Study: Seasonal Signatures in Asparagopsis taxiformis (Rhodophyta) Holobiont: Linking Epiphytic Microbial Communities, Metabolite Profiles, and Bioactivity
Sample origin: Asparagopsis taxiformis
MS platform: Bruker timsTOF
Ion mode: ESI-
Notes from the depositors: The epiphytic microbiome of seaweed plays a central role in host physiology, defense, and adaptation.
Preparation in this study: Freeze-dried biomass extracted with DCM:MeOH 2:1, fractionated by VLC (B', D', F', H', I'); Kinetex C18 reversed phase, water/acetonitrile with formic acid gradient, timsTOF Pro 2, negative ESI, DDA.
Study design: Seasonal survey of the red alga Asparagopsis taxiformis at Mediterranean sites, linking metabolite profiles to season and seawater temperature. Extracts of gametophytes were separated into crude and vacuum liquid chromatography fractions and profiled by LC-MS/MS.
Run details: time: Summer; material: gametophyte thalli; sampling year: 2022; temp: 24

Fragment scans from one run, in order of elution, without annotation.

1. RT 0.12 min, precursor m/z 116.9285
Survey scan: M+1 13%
116.929 (I=100)

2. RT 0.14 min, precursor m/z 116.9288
100.925 (I=68)
116.928 (I=100)

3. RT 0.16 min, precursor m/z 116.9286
100.925 (I=48)
116.929 (I=100)

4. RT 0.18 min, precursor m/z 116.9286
116.928 (I=100)

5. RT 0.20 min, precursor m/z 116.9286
100.924 (I=47)
116.928 (I=100)

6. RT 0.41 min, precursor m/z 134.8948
100.929 (I=6)
134.894 (I=100)

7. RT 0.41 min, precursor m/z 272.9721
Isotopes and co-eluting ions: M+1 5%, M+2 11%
124.991 (I=100)

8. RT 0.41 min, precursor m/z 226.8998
124.992 (I=100)

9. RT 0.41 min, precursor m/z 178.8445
178.846 (I=100)

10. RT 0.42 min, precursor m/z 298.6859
124.992 (I=100)
126.905 (I=8)
253.092 (I=3)

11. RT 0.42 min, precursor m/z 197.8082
160.843 (I=47)
162.840 (I=100)

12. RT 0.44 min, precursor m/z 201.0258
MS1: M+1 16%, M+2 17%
113.046 (I=34)
118.971 (I=34)
136.947 (I=32)
157.035 (I=100)

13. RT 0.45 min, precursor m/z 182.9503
106.981 (I=8)
124.009 (I=8)
124.992 (I=100)
125.996 (I=4)

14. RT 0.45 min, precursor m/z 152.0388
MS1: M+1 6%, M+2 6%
106.980 (I=27)
152.039 (I=100)

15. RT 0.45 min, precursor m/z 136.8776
100.927 (I=45)
136.878 (I=100)

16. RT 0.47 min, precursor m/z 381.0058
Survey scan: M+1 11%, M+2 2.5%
126.905 (I=100)

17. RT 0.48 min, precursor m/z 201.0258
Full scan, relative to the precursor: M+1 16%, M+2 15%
113.045 (I=59)
138.020 (I=52)
157.034 (I=100)

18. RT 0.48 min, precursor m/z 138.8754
138.876 (I=100)

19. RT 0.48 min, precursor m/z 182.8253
106.981 (I=2)
124.007 (I=3)
124.991 (I=100)
126.904 (I=27)
126.990 (I=3)
170.938 (I=4)
180.830 (I=6)
180.924 (I=3)
182.824 (I=16)

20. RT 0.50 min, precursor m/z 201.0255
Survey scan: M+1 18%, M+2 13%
113.046 (I=38)
157.037 (I=95)
158.036 (I=100)

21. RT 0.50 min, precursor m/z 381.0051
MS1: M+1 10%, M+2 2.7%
126.905 (I=100)

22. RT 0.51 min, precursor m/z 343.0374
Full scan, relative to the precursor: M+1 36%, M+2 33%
109.854 (I=6)
124.991 (I=10)
126.905 (I=28)
130.884 (I=5)
134.986 (I=5)
156.873 (I=5)
157.034 (I=8)
178.979 (I=28)
199.881 (I=5)
200.880 (I=5)
201.026 (I=100)
202.025 (I=17)
203.024 (I=7)
206.980 (I=5)

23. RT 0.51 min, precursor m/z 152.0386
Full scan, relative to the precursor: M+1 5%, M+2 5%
152.039 (I=100)

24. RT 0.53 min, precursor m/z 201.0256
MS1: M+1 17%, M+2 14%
113.045 (I=20)
157.036 (I=100)
158.036 (I=11)
159.014 (I=12)

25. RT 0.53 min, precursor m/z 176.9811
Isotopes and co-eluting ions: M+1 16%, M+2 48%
132.988 (I=100)

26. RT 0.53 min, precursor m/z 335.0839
112.924 (I=31)
126.906 (I=37)
141.005 (I=95)
142.005 (I=100)
154.931 (I=32)
194.955 (I=31)
252.944 (I=35)
253.095 (I=35)
275.060 (I=64)
277.005 (I=44)

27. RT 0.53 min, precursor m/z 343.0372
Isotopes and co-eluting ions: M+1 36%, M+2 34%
124.992 (I=3)
126.904 (I=9)
128.892 (I=4)
157.036 (I=21)
158.037 (I=4)
178.978 (I=18)
200.880 (I=5)
201.026 (I=100)
202.028 (I=9)
203.024 (I=4)

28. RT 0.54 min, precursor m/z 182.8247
119.048 (I=6)
124.991 (I=100)
126.566 (I=4)
126.905 (I=30)
128.035 (I=5)
152.929 (I=6)
170.937 (I=12)
180.827 (I=22)
180.978 (I=4)
182.824 (I=23)

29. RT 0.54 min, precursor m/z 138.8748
138.876 (I=100)

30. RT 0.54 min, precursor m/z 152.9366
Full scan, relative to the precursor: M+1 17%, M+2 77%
106.981 (I=52)
108.948 (I=100)

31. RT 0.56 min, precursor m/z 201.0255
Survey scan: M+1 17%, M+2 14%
113.046 (I=27)
114.047 (I=15)
157.036 (I=100)
158.036 (I=24)
201.023 (I=8)

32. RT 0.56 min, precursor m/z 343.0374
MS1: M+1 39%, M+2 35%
118.966 (I=2)
126.905 (I=4)
157.035 (I=6)
178.944 (I=2)
178.978 (I=5)
180.824 (I=2)
182.937 (I=2)
200.941 (I=2)
201.026 (I=100)
202.004 (I=3)
202.027 (I=17)
203.021 (I=5)

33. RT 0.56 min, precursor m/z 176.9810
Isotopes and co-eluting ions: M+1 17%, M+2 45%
132.992 (I=100)

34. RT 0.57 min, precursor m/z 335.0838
119.035 (I=36)
141.004 (I=100)
141.018 (I=31)
173.029 (I=33)
176.980 (I=34)
182.932 (I=36)
192.960 (I=60)
201.025 (I=62)
253.094 (I=42)
275.065 (I=48)

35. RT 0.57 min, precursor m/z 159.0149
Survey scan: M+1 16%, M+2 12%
115.024 (I=100)

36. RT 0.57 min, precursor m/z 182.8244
124.991 (I=100)
126.905 (I=68)
180.039 (I=15)
180.828 (I=39)
182.826 (I=75)

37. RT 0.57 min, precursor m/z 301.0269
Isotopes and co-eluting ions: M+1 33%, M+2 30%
115.024 (I=12)
116.971 (I=11)
136.965 (I=19)
149.071 (I=16)
154.933 (I=12)
159.014 (I=100)
160.016 (I=17)
182.938 (I=26)
184.083 (I=12)
201.025 (I=60)
202.027 (I=12)

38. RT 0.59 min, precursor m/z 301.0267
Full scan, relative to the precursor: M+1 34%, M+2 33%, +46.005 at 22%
135.974 (I=16)
138.875 (I=11)
159.014 (I=100)
160.014 (I=18)
161.010 (I=12)
182.920 (I=11)
198.026 (I=13)
201.026 (I=77)
219.001 (I=11)
241.010 (I=11)

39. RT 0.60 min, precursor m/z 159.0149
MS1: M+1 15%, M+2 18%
115.025 (I=100)

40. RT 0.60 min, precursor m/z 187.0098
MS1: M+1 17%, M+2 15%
126.907 (I=76)
141.002 (I=100)
143.020 (I=96)
144.023 (I=93)
159.015 (I=69)

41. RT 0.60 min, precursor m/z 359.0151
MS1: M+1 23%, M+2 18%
134.972 (I=25)
173.013 (I=21)
174.994 (I=17)
176.983 (I=32)
200.902 (I=16)
200.943 (I=19)
201.027 (I=47)
217.003 (I=100)
232.940 (I=28)

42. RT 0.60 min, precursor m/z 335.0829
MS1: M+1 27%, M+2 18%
141.006 (I=61)
192.961 (I=39)
253.096 (I=82)
257.050 (I=42)
275.062 (I=100)
276.063 (I=41)

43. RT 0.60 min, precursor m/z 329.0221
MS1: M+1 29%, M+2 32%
126.906 (I=49)
143.020 (I=73)
159.016 (I=23)
187.010 (I=100)
201.026 (I=28)

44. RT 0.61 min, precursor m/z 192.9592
124.992 (I=100)

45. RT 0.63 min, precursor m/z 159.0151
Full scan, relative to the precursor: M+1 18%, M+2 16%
159.012 (I=100)

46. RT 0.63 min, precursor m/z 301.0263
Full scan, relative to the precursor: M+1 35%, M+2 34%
115.026 (I=16)
159.015 (I=100)
160.017 (I=12)
201.025 (I=22)
202.030 (I=17)
259.014 (I=7)

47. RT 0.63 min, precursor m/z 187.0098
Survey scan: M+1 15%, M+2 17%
126.901 (I=42)
141.004 (I=51)
143.022 (I=100)
159.016 (I=73)

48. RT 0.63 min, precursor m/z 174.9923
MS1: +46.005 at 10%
132.983 (I=100)

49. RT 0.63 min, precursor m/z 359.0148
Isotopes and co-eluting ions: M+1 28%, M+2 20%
173.012 (I=16)
174.991 (I=13)
176.969 (I=11)
201.025 (I=50)
217.002 (I=100)

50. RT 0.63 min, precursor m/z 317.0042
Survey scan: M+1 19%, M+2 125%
150.359 (I=44)
159.014 (I=100)
217.003 (I=95)
225.007 (I=48)

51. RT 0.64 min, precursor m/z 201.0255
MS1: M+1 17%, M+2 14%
112.991 (I=10)
113.045 (I=29)
157.036 (I=100)
158.036 (I=34)

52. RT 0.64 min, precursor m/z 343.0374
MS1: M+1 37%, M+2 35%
157.036 (I=19)
201.026 (I=100)
202.026 (I=14)
203.025 (I=3)

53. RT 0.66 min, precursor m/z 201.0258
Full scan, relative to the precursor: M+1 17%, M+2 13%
113.046 (I=33)
157.035 (I=100)
158.037 (I=10)
159.018 (I=9)
201.026 (I=9)

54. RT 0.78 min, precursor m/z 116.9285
116.930 (I=100)

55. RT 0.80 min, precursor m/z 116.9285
116.928 (I=100)

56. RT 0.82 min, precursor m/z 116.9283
116.929 (I=100)

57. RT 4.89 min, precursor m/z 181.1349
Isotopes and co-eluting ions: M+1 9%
100.971 (I=100)

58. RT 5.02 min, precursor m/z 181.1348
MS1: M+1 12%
118.951 (I=100)

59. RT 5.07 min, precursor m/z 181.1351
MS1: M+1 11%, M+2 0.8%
152.098 (I=100)

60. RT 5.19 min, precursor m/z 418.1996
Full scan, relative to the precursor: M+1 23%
163.086 (I=50)
191.100 (I=45)
310.132 (I=40)
310.878 (I=41)
418.196 (I=100)

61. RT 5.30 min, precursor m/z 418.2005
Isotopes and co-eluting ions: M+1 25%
116.929 (I=28)
163.088 (I=25)
190.099 (I=100)
418.197 (I=61)

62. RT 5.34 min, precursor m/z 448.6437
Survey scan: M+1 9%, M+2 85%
126.904 (I=100)

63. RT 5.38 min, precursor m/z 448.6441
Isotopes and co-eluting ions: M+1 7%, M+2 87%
305.619 (I=100)

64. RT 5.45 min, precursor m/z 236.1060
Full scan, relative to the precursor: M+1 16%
192.112 (I=100)

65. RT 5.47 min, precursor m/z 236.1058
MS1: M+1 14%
219.083 (I=100)

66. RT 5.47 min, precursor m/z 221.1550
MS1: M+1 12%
220.148 (I=46)
221.154 (I=100)

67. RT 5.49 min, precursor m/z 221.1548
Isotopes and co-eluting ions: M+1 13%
205.129 (I=36)
221.155 (I=100)

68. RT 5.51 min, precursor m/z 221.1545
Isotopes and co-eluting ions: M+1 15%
220.148 (I=100)
221.151 (I=75)

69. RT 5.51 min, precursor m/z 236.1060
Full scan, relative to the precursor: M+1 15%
177.093 (I=100)

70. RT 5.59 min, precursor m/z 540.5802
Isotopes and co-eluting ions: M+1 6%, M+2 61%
455.817 (I=100)

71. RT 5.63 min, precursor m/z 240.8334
188.940 (I=90)
222.067 (I=100)

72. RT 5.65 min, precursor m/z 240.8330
222.064 (I=100)

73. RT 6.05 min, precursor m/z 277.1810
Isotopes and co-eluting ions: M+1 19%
205.160 (I=100)
277.183 (I=81)

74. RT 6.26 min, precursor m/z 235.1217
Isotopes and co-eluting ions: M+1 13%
177.089 (I=65)
207.140 (I=43)
218.097 (I=55)
235.122 (I=100)

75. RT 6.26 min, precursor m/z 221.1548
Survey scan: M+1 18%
221.156 (I=100)

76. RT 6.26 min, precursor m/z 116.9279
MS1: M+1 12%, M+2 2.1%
100.927 (I=100)
116.928 (I=100)

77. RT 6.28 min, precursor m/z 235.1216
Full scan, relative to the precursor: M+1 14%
177.090 (I=47)
235.123 (I=100)

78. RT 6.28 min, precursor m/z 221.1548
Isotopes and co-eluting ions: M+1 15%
221.155 (I=100)

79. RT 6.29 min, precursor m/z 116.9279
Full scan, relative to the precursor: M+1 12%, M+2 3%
116.929 (I=100)

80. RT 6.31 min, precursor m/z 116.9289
100.927 (I=37)
116.928 (I=100)

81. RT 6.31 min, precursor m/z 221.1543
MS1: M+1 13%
156.943 (I=27)
221.156 (I=100)

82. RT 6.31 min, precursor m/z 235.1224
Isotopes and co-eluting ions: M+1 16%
139.889 (I=42)
177.093 (I=100)
220.091 (I=43)

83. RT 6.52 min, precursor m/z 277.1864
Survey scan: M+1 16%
277.186 (I=100)

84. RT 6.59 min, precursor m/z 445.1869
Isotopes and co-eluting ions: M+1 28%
126.904 (I=61)
277.185 (I=73)
278.932 (I=60)
351.881 (I=100)

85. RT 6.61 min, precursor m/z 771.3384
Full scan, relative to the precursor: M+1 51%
115.040 (I=12)
119.051 (I=14)
120.054 (I=15)
145.050 (I=37)
159.153 (I=13)
265.107 (I=100)
266.112 (I=20)

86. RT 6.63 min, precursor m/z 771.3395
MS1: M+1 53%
115.046 (I=8)
119.047 (I=9)
145.052 (I=44)
265.109 (I=100)
266.115 (I=18)
267.116 (I=9)
283.123 (I=8)
385.165 (I=11)

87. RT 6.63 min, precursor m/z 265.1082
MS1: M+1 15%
156.946 (I=100)

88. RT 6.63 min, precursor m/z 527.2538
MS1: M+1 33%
224.993 (I=14)
527.254 (I=100)

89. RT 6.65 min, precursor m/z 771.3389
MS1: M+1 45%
115.039 (I=16)
126.905 (I=14)
145.050 (I=67)
146.053 (I=15)
265.109 (I=100)
266.108 (I=20)
385.165 (I=20)

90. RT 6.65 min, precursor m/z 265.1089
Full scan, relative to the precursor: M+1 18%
265.152 (I=100)

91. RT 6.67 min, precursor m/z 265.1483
265.151 (I=100)
